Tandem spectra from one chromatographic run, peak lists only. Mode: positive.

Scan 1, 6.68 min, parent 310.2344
145.0980 : 163
155.1004 : 138
169.1167 : 154
170.1117 : 176
172.1277 : 169
181.1174 : 157
251.1982 : 198
254.8645 : 173
259.2027 : 220
273.1818 : 233
275.1991 : 260
277.2138 : 885
279.2304 : 351
291.1920 : 266
292.2240 : 341
293.2092 : 1000
294.2118 : 324
294.2425 : 366
295.2256 : 996
296.2300 : 252
308.2181 : 381
310.2329 : 178

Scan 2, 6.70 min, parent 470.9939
141.9656 : 113
170.0209 : 121
171.1431 : 108
172.0121 : 104
197.0464 : 105
203.9820 : 120
239.8729 : 104
243.0447 : 104
268.1103 : 121
286.1577 : 123
295.1913 : 115
338.1868 : 122
347.9767 : 109
381.1117 : 107
406.9399 : 1000
407.9404 : 265
408.9417 : 226
410.9349 : 122
424.9492 : 372
425.9541 : 101
426.9574 : 127
428.8541 : 118

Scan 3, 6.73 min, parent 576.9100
167.1386 : 332
177.1068 : 424
194.1114 : 556
209.9774 : 420
271.0566 : 828
288.1131 : 356
304.0490 : 484
324.0841 : 368
336.8817 : 404
353.8666 : 340
391.2554 : 344
393.2305 : 404
498.9299 : 740
530.8719 : 496
534.8644 : 408
544.8914 : 568
545.8848 : 1000
546.8804 : 588
548.8802 : 364
558.8967 : 344
562.8936 : 444
563.8940 : 472

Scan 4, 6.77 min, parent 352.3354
147.0779 : 439
157.0631 : 248
163.1043 : 254
169.0131 : 232
185.1675 : 257
201.8057 : 332
202.8643 : 219
205.0158 : 238
206.9619 : 370
210.1029 : 241
215.0620 : 245
219.9760 : 273
225.0404 : 417
227.1949 : 367
228.0324 : 216
252.0575 : 232
266.1265 : 1000
267.1312 : 320
274.8197 : 320
291.1543 : 288
292.2272 : 238
318.9444 : 411

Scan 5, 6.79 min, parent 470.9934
152.1020 : 460
155.1021 : 495
171.1441 : 906
184.0130 : 441
197.0470 : 450
225.0409 : 738
227.0557 : 842
239.0554 : 441
240.0763 : 658
251.9455 : 549
262.0270 : 450
292.0754 : 441
296.9969 : 604
367.8034 : 639
406.9409 : 980
430.8538 : 604
434.3743 : 436
435.3791 : 668
442.8719 : 960
452.3827 : 668
453.3847 : 475
456.8864 : 1000

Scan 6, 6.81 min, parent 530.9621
154.1166 : 425
155.1227 : 452
168.9770 : 292
170.1131 : 238
171.1434 : 342
172.1285 : 345
200.1794 : 332
230.0924 : 241
296.1403 : 257
299.2549 : 249
309.1488 : 551
311.1557 : 233
323.2334 : 310
327.1605 : 404
337.1781 : 235
338.1907 : 257
387.1624 : 259
470.9036 : 1000
484.9210 : 257
498.9352 : 698
518.3486 : 270
521.0900 : 254

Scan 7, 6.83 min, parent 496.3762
154.1172 : 528
155.1210 : 132
160.9829 : 47
170.1143 : 46
171.1442 : 1000
172.1265 : 45
172.1467 : 73
194.1093 : 74
199.1322 : 46
199.1744 : 46
209.0424 : 51
221.9801 : 55
223.9576 : 73
227.0311 : 47
240.0802 : 51
243.0522 : 52
256.1204 : 62
298.8681 : 44
308.2239 : 51
325.2468 : 328
326.2537 : 53
456.8858 : 147

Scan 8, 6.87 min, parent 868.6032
154.1166 : 56
171.1438 : 159
194.1115 : 45
307.2373 : 304
308.2401 : 66
321.2516 : 44
323.2310 : 92
324.2147 : 41
341.2424 : 1000
342.2457 : 188
355.2587 : 34
476.3482 : 70
494.3603 : 551
495.3629 : 138
508.3761 : 44

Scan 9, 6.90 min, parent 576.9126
149.0888 : 132
172.1284 : 139
246.0508 : 143
256.0600 : 130
256.2595 : 131
261.0185 : 134
271.0591 : 173
274.9114 : 124
346.0640 : 119
498.9328 : 1000
499.9347 : 292
500.9370 : 179
512.9501 : 187
513.9479 : 127
514.9438 : 144
544.8871 : 774
545.8881 : 492
546.8881 : 122
548.8840 : 163
562.8957 : 417
563.8961 : 225
564.8950 : 209

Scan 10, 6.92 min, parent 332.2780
121.0958 : 416
123.0753 : 252
123.1114 : 250
135.1111 : 509
137.0899 : 239
139.1056 : 399
145.0963 : 322
149.0907 : 373
149.1266 : 273
153.1221 : 441
155.1014 : 1000
159.1105 : 326
161.1280 : 271
166.8962 : 365
167.1384 : 654
169.1169 : 757
172.1292 : 246
183.1324 : 279
185.1130 : 229
187.1434 : 313
243.2085 : 435
261.2185 : 403

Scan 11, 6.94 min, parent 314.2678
121.0954 : 637
135.1096 : 704
137.0921 : 785
142.1175 : 763
146.9866 : 556
151.0018 : 578
154.9971 : 733
155.1022 : 629
164.1117 : 607
165.1211 : 1000
166.9967 : 578
169.0023 : 645
185.0500 : 526
185.8857 : 533
186.9269 : 593
191.0342 : 741
199.1410 : 541
210.0758 : 652
214.0036 : 600
225.0396 : 585
256.2623 : 918
312.3292 : 578

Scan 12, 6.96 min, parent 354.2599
127.0881 : 63
171.1509 : 40
185.1678 : 53
213.1989 : 65
227.2161 : 57
241.2304 : 64
245.2259 : 53
255.2465 : 42
259.2429 : 43
277.2144 : 36
294.2407 : 40
309.2959 : 92
311.3110 : 1000
312.3135 : 260
313.3115 : 54
329.3221 : 984
330.3245 : 219
331.3245 : 64
339.2334 : 89
352.2451 : 93
352.3385 : 372
354.2601 : 227

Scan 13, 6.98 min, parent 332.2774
121.0952 : 689
131.0816 : 529
133.0959 : 575
134.0986 : 667
135.1112 : 1000
139.1070 : 793
149.0905 : 811
151.1062 : 586
153.1209 : 856
155.0997 : 655
156.1036 : 621
163.1072 : 546
163.1433 : 604
165.1220 : 799
172.8562 : 862
183.1320 : 638
185.0511 : 563
186.1434 : 770
217.1915 : 672
242.0931 : 586
270.2380 : 546
295.1942 : 811

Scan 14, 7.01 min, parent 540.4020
154.1171 : 368
155.1202 : 76
166.1187 : 68
171.1438 : 1000
172.1487 : 98
182.1493 : 705
183.1526 : 191
199.1403 : 130
199.1763 : 737
200.1785 : 182
227.0562 : 76
290.2077 : 75
325.2488 : 216
333.2531 : 121
336.2529 : 209
337.1806 : 118
341.2459 : 73
351.2622 : 378
352.2473 : 169
352.2677 : 87
353.2787 : 374
369.2752 : 206

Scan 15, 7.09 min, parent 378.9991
190.0816 : 92
214.0979 : 164
224.8293 : 76
252.2273 : 102
286.9506 : 399
287.9492 : 106
288.9306 : 159
289.9296 : 80
292.0771 : 78
295.1925 : 175
302.9447 : 278
316.9609 : 1000
317.9636 : 253
318.9417 : 895
319.9425 : 108
323.2406 : 78
332.9568 : 747
333.9569 : 148
336.9519 : 80
346.9726 : 965
347.9723 : 287
348.9710 : 113

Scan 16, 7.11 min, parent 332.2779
121.0954 : 1000
133.0962 : 373
135.1116 : 959
139.1057 : 378
141.0870 : 373
141.1217 : 455
145.0982 : 445
149.0898 : 494
149.1268 : 372
155.1015 : 939
159.1116 : 337
167.1383 : 479
169.1166 : 716
169.1534 : 345
179.1384 : 343
181.1538 : 637
219.2073 : 594
233.2234 : 343
243.2061 : 581
251.2343 : 413
261.2191 : 903
278.2455 : 325

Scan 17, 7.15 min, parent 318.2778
203.1387 : 111
219.1706 : 1000
220.1738 : 147

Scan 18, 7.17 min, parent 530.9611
135.1106 : 403
171.1444 : 924
185.1577 : 382
199.1398 : 374
201.1607 : 399
225.0411 : 567
233.9855 : 891
250.0777 : 357
276.2295 : 626
277.2155 : 580
281.1122 : 613
293.2087 : 403
294.2376 : 424
306.2021 : 374
308.0060 : 353
309.1481 : 697
310.1518 : 492
341.2426 : 382
356.2340 : 445
484.9197 : 748
498.9312 : 1000
500.9337 : 870

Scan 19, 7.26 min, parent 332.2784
109.0946 : 131
121.0962 : 147
131.0792 : 113
132.0951 : 188
135.0748 : 87
135.1116 : 252
141.0845 : 171
149.0907 : 111
155.1011 : 261
156.1042 : 87
159.1120 : 107
171.0991 : 92
181.1537 : 99
195.1685 : 94
219.2064 : 129
227.1966 : 1000
228.1988 : 119
233.2227 : 93
243.2083 : 107
251.2342 : 125
261.2165 : 178
279.2303 : 90

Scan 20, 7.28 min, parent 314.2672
119.0791 : 55
125.0892 : 63
132.0848 : 53
133.9227 : 53
135.1123 : 98
150.1322 : 93
153.1241 : 65
154.9999 : 56
158.1492 : 53
159.0140 : 57
161.1305 : 56
169.0153 : 65
173.1281 : 64
183.1697 : 82
192.0037 : 59
193.1548 : 72
203.1386 : 199
219.1714 : 1000
233.1881 : 62
244.2111 : 58
256.2587 : 128
257.2647 : 68

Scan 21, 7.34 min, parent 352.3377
125.0902 : 364
127.0882 : 404
155.1037 : 361
163.1063 : 334
165.1218 : 367
167.9804 : 314
180.1319 : 407
194.1087 : 543
199.0723 : 391
207.0296 : 656
210.0733 : 391
218.0408 : 338
224.1191 : 324
225.0398 : 1000
232.1254 : 344
246.1425 : 314
275.2022 : 477
279.0954 : 450
304.1878 : 563
321.2221 : 460
337.2175 : 632
350.2291 : 321

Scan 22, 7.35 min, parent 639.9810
119.0290 : 190
149.0388 : 236
199.1828 : 202
225.0406 : 233
259.2441 : 168
311.3110 : 384
329.3219 : 475
406.1128 : 174
544.7974 : 160
558.9017 : 1000
559.9049 : 632
560.8999 : 261
572.8263 : 220
572.9162 : 547
573.9157 : 237
574.8227 : 154
576.8241 : 185
576.9116 : 659
577.9127 : 283
578.9117 : 248
590.9283 : 283
604.8530 : 163

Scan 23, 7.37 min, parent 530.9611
156.0968 : 48
170.1116 : 82
171.1445 : 74
261.2181 : 76
309.1471 : 72
310.1579 : 49
318.2404 : 51
337.1818 : 79
347.2281 : 56
452.8942 : 75
468.9199 : 124
469.9224 : 71
470.9028 : 297
471.9011 : 54
480.8961 : 61
484.9169 : 264
485.9198 : 105
486.9210 : 59
498.9345 : 1000
499.9345 : 441
500.9314 : 348
501.9325 : 116

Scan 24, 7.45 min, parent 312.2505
121.0958 : 656
123.1114 : 436
135.0741 : 490
135.1104 : 318
137.0896 : 475
137.1260 : 369
139.1060 : 554
145.0947 : 347
147.1110 : 1000
149.0905 : 557
151.1062 : 634
153.0859 : 637
158.9710 : 341
161.1259 : 427
164.8674 : 433
165.1211 : 650
173.1275 : 306
175.1072 : 322
185.9930 : 328
191.0656 : 369
250.8967 : 363
293.2098 : 382

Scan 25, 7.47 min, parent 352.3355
121.0599 : 498
133.0984 : 343
137.0905 : 1000
142.9711 : 521
157.0937 : 339
173.1295 : 354
177.1222 : 397
194.1104 : 482
225.0409 : 408
227.1999 : 580
249.2529 : 346
251.1266 : 366
254.8636 : 405
255.8695 : 494
258.1449 : 323
261.1449 : 323
272.8739 : 444
275.1970 : 374
281.2617 : 311
292.2256 : 408
293.2084 : 327
350.2316 : 595

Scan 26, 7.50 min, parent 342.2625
131.0802 : 47
135.0749 : 55
135.1111 : 53
138.0853 : 39
147.1104 : 43
149.0901 : 74
153.9765 : 41
155.1003 : 86
161.1288 : 58
163.1443 : 45
165.0862 : 41
172.1291 : 82
179.1378 : 43
196.8811 : 83
212.8645 : 73
240.2284 : 1000
241.2334 : 204
242.2357 : 50
243.2058 : 36
261.2168 : 53
263.1994 : 56
308.2942 : 124

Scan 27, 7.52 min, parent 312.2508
117.0639 : 567
119.0814 : 436
123.1111 : 849
133.0956 : 606
135.0753 : 465
135.1096 : 1000
145.0947 : 641
147.1136 : 558
151.1060 : 811
153.1215 : 955
161.0901 : 728
163.1053 : 494
165.0852 : 494
165.1220 : 481
167.1007 : 699
175.1432 : 567
179.1387 : 949
181.1176 : 449
247.2020 : 756
254.2450 : 535
275.1982 : 452
277.2152 : 853

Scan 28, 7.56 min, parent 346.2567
121.0957 : 281
131.0789 : 72
133.0575 : 65
133.0955 : 113
135.0755 : 130
139.0691 : 66
147.0744 : 106
155.1019 : 120
163.1066 : 85
169.1179 : 116
172.1272 : 91
172.8565 : 137
180.0197 : 70
190.8659 : 190
200.8635 : 75
207.1341 : 66
227.1968 : 154
240.2291 : 1000
241.2309 : 269
247.2041 : 84
261.2186 : 182
308.2935 : 185

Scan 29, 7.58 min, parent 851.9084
194.1105 : 297
738.8052 : 722
739.8055 : 1000
740.8041 : 454
741.8084 : 314
752.8231 : 583
753.8223 : 250
756.8104 : 324
757.8099 : 292
770.8305 : 817
771.8348 : 377
772.8242 : 528
773.8275 : 171
774.8267 : 788
775.8205 : 344
776.8193 : 343
784.8467 : 401
785.8457 : 173
788.8399 : 453
789.8447 : 189
790.8373 : 217
803.8593 : 167

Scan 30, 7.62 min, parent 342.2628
119.0796 : 114
121.0960 : 178
123.1090 : 123
133.0956 : 95
135.1119 : 138
141.0848 : 103
145.0959 : 193
147.1112 : 130
149.0911 : 88
149.1264 : 90
155.1018 : 242
173.1295 : 91
175.8617 : 93
187.1423 : 89
193.1172 : 91
194.9357 : 170
217.1913 : 83
230.8853 : 127
240.2287 : 1000
241.2324 : 214
243.2075 : 184
308.2907 : 112

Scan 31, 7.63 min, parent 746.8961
664.9130 : 924
665.9099 : 684
666.9099 : 665
678.8339 : 442
678.9259 : 504
679.8375 : 239
679.9293 : 258
680.8334 : 370
696.8448 : 1000
696.9357 : 225
697.8449 : 658
698.8441 : 602
699.8417 : 193
710.8616 : 527
711.8627 : 379
714.8572 : 286
715.8534 : 354
716.8568 : 437
728.8730 : 323
729.8727 : 240
732.8669 : 286
733.8632 : 193

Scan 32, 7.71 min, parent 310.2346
131.0796 : 328
135.0744 : 260
137.0907 : 867
139.1057 : 303
145.0960 : 255
147.1101 : 364
151.1066 : 249
161.0903 : 338
163.1069 : 261
165.1229 : 710
175.1069 : 433
177.1228 : 310
179.1378 : 560
181.1193 : 270
221.1509 : 234
229.1928 : 233
247.2012 : 482
268.2618 : 1000
275.1976 : 777
276.2031 : 245
277.2134 : 229
293.2085 : 472

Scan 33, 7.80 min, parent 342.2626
121.0952 : 459
123.0742 : 136
133.0956 : 248
135.0743 : 273
135.1115 : 514
147.1119 : 209
154.1185 : 142
155.1022 : 395
159.1119 : 140
161.1268 : 195
163.1074 : 173
169.1172 : 200
173.1253 : 143
191.1371 : 178
194.9353 : 225
219.2057 : 191
240.2279 : 1000
241.2316 : 325
243.2058 : 153
261.2183 : 184
280.2581 : 130
308.2944 : 157

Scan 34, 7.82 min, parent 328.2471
119.0808 : 568
121.0972 : 373
135.0754 : 406
135.1103 : 592
139.0693 : 1000
141.0844 : 412
149.0902 : 455
149.1264 : 483
151.1062 : 818
153.0852 : 574
161.1281 : 375
163.1063 : 419
163.1430 : 475
165.1225 : 421
167.1012 : 379
177.1222 : 342
179.1374 : 570
181.1546 : 412
209.1497 : 417
249.2164 : 366
277.2131 : 727
326.3386 : 443

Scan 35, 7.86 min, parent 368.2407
121.0602 : 144
147.1096 : 171
149.0913 : 162
151.0912 : 193
169.1168 : 194
172.8558 : 168
177.1227 : 214
194.1113 : 179
206.1108 : 226
235.1146 : 265
244.7888 : 200
252.1168 : 386
256.9943 : 301
261.2177 : 193
268.2599 : 1000
272.7942 : 147
275.2009 : 156
287.0042 : 213
293.2084 : 281
308.2901 : 368
332.9536 : 183
334.2361 : 279

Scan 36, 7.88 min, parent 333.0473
155.1036 : 35
196.9712 : 222
197.9711 : 39
212.8768 : 36
212.9673 : 31
214.9820 : 55
226.9823 : 1000
227.1973 : 74
227.9834 : 124
228.9804 : 175
242.9770 : 60
243.0132 : 31
244.9932 : 380
245.9925 : 76
246.9914 : 45
256.9935 : 411
257.9933 : 86
258.9898 : 68
260.9873 : 39
273.0252 : 119
275.0050 : 103
303.0349 : 55

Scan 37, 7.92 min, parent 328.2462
119.0802 : 303
121.0956 : 373
133.0956 : 296
139.1062 : 298
147.1120 : 362
149.0905 : 450
149.1267 : 448
151.1068 : 394
154.1176 : 326
155.1017 : 371
165.1233 : 417
167.1371 : 469
181.1166 : 410
193.1176 : 416
196.9684 : 384
215.8834 : 516
226.9814 : 629
244.9918 : 439
256.9925 : 1000
270.2747 : 310
273.0249 : 351
275.0050 : 403

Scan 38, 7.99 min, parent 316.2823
119.0801 : 71
121.0955 : 139
123.1109 : 85
133.0956 : 167
135.1102 : 84
137.0909 : 91
141.1223 : 74
147.1116 : 173
149.1273 : 133
151.1051 : 140
155.1017 : 99
161.1266 : 219
163.1433 : 73
172.1273 : 68
175.1439 : 101
177.1602 : 69
203.1393 : 68
219.1701 : 181
219.2090 : 88
245.2212 : 101
255.2292 : 1000
256.2331 : 163

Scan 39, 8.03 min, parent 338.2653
119.0812 : 398
121.0958 : 519
133.0943 : 351
135.1095 : 384
143.0824 : 295
147.0751 : 286
155.1014 : 322
161.1270 : 375
162.8315 : 304
165.1227 : 316
172.8568 : 416
173.1281 : 434
177.1587 : 307
201.0859 : 322
202.9351 : 277
240.2288 : 734
259.1639 : 319
259.2040 : 381
260.1688 : 307
296.2924 : 395
336.2489 : 1000
338.2628 : 386

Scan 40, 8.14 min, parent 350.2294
127.0879 : 102
139.9959 : 146
172.8574 : 313
194.1113 : 122
194.8528 : 100
200.8645 : 145
200.9826 : 117
203.1797 : 102
206.1113 : 252
206.9662 : 156
220.1271 : 108
225.0400 : 185
226.0482 : 111
227.1964 : 249
232.1279 : 129
234.1062 : 1000
235.1115 : 100
236.1243 : 101
239.0593 : 113
275.1988 : 103
276.1581 : 120
350.2283 : 208

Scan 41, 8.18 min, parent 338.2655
131.0792 : 385
135.1112 : 267
145.0962 : 245
149.0912 : 385
149.1270 : 382
154.1173 : 292
168.8630 : 309
187.1447 : 257
194.1122 : 453
200.0650 : 538
201.0725 : 337
202.8682 : 300
219.8554 : 358
228.8928 : 243
240.2286 : 972
259.1661 : 304
260.1694 : 264
261.2202 : 328
279.2300 : 241
282.2783 : 1000
335.3018 : 406
336.2493 : 460

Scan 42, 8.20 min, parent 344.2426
155.1012 : 211
170.1126 : 131
172.1284 : 432
196.8812 : 90
218.1336 : 145
240.2290 : 249
243.2087 : 92
245.2236 : 91
250.9970 : 90
255.2280 : 195
261.2188 : 269
263.2338 : 138
278.2453 : 162
279.2298 : 378
280.2617 : 218
282.2762 : 186
296.2580 : 167
323.2372 : 95
325.2544 : 1000
325.2896 : 261
326.2570 : 285
341.2501 : 115

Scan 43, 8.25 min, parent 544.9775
152.1005 : 191
159.1126 : 204
170.1148 : 217
172.1283 : 620
193.1193 : 177
194.1093 : 246
217.1183 : 260
217.1913 : 174
243.2070 : 186
264.0239 : 170
277.2138 : 419
290.2065 : 299
296.2535 : 225
309.1491 : 228
482.9363 : 171
484.9165 : 627
498.9338 : 281
512.9474 : 1000
513.9514 : 325
514.9485 : 165
542.3173 : 705
543.3203 : 210

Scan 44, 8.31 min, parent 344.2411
121.0955 : 337
123.1115 : 266
135.0764 : 258
135.1110 : 327
141.0852 : 549
147.1112 : 227
149.1283 : 320
152.1018 : 227
153.0856 : 416
155.1014 : 746
161.1284 : 251
165.1225 : 305
172.1276 : 365
172.8576 : 583
177.1592 : 300
183.1689 : 224
190.8665 : 379
194.9369 : 242
196.8819 : 300
198.8676 : 226
212.8768 : 370
240.2290 : 1000

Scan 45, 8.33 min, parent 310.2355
121.0962 : 376
131.0798 : 162
133.0959 : 404
135.0747 : 197
135.1113 : 300
145.0958 : 322
147.0754 : 164
147.1114 : 223
149.0916 : 216
151.1063 : 280
153.1214 : 159
159.0154 : 667
165.1221 : 257
177.1220 : 178
179.1381 : 465
181.1171 : 203
183.1319 : 165
189.1607 : 184
193.1186 : 365
247.2026 : 1000
275.1968 : 196
293.2100 : 208

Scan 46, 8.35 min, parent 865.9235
194.1096 : 141
752.8176 : 1000
753.8170 : 507
754.8148 : 480
755.8199 : 188
770.8259 : 249
771.8259 : 155
772.8154 : 106
784.8473 : 818
785.8474 : 603
786.8443 : 308
787.8383 : 206
788.8383 : 521
789.8400 : 428
790.8395 : 285
798.8591 : 465
799.8608 : 149
800.8599 : 142
802.8584 : 124
804.8532 : 198
816.8694 : 200
817.8693 : 124

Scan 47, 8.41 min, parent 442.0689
316.9615 : 85
332.9933 : 42
346.9724 : 511
347.9729 : 126
348.9706 : 80
363.0040 : 526
364.0045 : 132
365.0019 : 82
381.0146 : 50
393.0150 : 1000
394.0157 : 248
395.0135 : 150
396.0139 : 32
411.0258 : 90

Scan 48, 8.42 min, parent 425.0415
316.9612 : 442
317.9624 : 131
318.9588 : 77
327.0436 : 65
332.9928 : 211
333.9930 : 69
334.9921 : 41
346.9721 : 1000
347.9732 : 244
348.9699 : 177
363.0040 : 895
364.0047 : 281
365.0012 : 112
381.0159 : 69
393.0150 : 504
394.0147 : 120
395.0150 : 63
411.0244 : 42

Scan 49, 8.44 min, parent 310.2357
119.0803 : 157
121.0960 : 136
145.0950 : 138
147.0759 : 125
149.0911 : 183
155.1014 : 209
159.0153 : 413
159.1118 : 190
161.0907 : 110
163.1069 : 340
165.0865 : 256
165.1223 : 339
169.1169 : 227
177.1226 : 108
179.1018 : 379
179.1387 : 240
181.1180 : 600
247.2025 : 1000
248.2057 : 229
275.1975 : 244
291.1933 : 107
293.2085 : 121

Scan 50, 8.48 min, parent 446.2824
183.0303 : 67
283.2599 : 73
317.9600 : 70
327.0638 : 119
346.9720 : 264
347.9726 : 435
348.9704 : 428
349.9743 : 96
354.2185 : 783
355.2219 : 179
356.2153 : 299
363.0045 : 193
364.0040 : 449
365.0025 : 346
366.0050 : 116
393.0150 : 374
394.0155 : 994
395.0135 : 735
396.0123 : 119
397.0098 : 71
412.0276 : 85
446.2826 : 1000

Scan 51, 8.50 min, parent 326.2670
119.0804 : 399
121.0964 : 441
123.1116 : 427
133.0955 : 582
135.0738 : 365
135.1122 : 485
137.0902 : 324
139.0699 : 766
139.1051 : 335
147.1115 : 1000
151.1071 : 508
156.0972 : 478
161.0903 : 351
161.1268 : 549
163.1438 : 288
165.1210 : 402
172.8570 : 301
175.1434 : 308
179.1382 : 630
202.8653 : 280
245.2227 : 347
247.2028 : 277

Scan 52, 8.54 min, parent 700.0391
563.5406 : 44
572.9170 : 1000
573.9172 : 430
574.9164 : 332
575.9150 : 102
576.9132 : 48
590.9269 : 565
591.9288 : 267
592.9263 : 165
593.9245 : 68
604.9429 : 50
618.9591 : 777
619.9601 : 338
620.9587 : 285
621.9572 : 60
622.9539 : 39
636.9684 : 51

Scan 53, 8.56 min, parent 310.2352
121.0957 : 38
131.0793 : 46
145.0958 : 59
149.0904 : 143
159.0157 : 43
163.1071 : 51
169.1170 : 32
179.1386 : 116
191.1015 : 48
247.2024 : 1000
248.2055 : 193
275.1986 : 63

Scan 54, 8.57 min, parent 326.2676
119.0801 : 435
121.0961 : 341
123.1113 : 224
125.0542 : 214
128.1022 : 220
133.0955 : 604
135.0740 : 260
135.1107 : 378
137.0904 : 391
147.1114 : 1000
149.0915 : 435
149.1260 : 349
151.1055 : 320
153.1236 : 206
161.1272 : 748
165.1234 : 300
172.8575 : 265
179.1386 : 253
195.1328 : 285
219.2068 : 268
245.2242 : 341
247.2024 : 247

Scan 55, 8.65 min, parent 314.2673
119.0813 : 233
121.0963 : 473
133.0964 : 240
133.9239 : 229
135.1112 : 243
139.0698 : 283
145.0958 : 286
147.1120 : 365
149.0907 : 319
155.1007 : 409
159.0157 : 388
165.1233 : 330
169.1169 : 622
179.1380 : 589
183.1326 : 381
193.1539 : 298
219.1715 : 541
233.8507 : 363
247.2024 : 1000
248.2059 : 626
251.2330 : 243
255.2289 : 575

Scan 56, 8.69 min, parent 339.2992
109.0946 : 193
123.1116 : 253
133.0955 : 182
135.1116 : 156
137.1269 : 190
147.1111 : 216
151.1064 : 231
154.1176 : 353
155.1014 : 227
161.1287 : 202
163.1073 : 218
165.1231 : 205
172.1279 : 157
175.1425 : 251
189.1588 : 157
210.1811 : 234
230.8889 : 226
240.2288 : 872
255.8273 : 192
263.2332 : 425
283.2611 : 1000
323.2371 : 211

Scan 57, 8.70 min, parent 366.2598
182.9554 : 32
268.2610 : 58
320.2545 : 1000
321.2574 : 183
322.2621 : 33
324.3241 : 87
325.3280 : 39
366.2596 : 115

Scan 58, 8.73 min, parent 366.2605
169.0133 : 42
194.1102 : 62
196.9704 : 39
244.1548 : 63
320.2545 : 1000
321.2584 : 248
322.2602 : 39
324.3239 : 116
366.2599 : 129

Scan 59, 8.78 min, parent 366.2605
161.0919 : 35
178.9596 : 49
180.9765 : 42
182.9554 : 32
194.9573 : 50
196.9714 : 87
197.9699 : 33
268.2589 : 44
310.3078 : 72
320.2547 : 1000
321.2573 : 258
324.3246 : 124
366.2595 : 120

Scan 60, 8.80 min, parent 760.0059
632.8854 : 384
633.8850 : 196
634.8838 : 143
635.8833 : 51
650.8964 : 95
651.8956 : 36
652.8924 : 43
664.9122 : 125
665.9115 : 50
666.9095 : 43
678.9272 : 1000
679.9277 : 559
680.9254 : 456
681.9258 : 150
682.9235 : 92

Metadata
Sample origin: Aspergillus fumigatus
Mass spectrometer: impact II
Medium: AF6
Strain: CBS144.89
Dataset: Aspergillus fumigatus CBS144.89 in different media
Keywords: Aspergillus fumigatus, Aspergillus, Aspergillus nidulans FGSC A4
Repository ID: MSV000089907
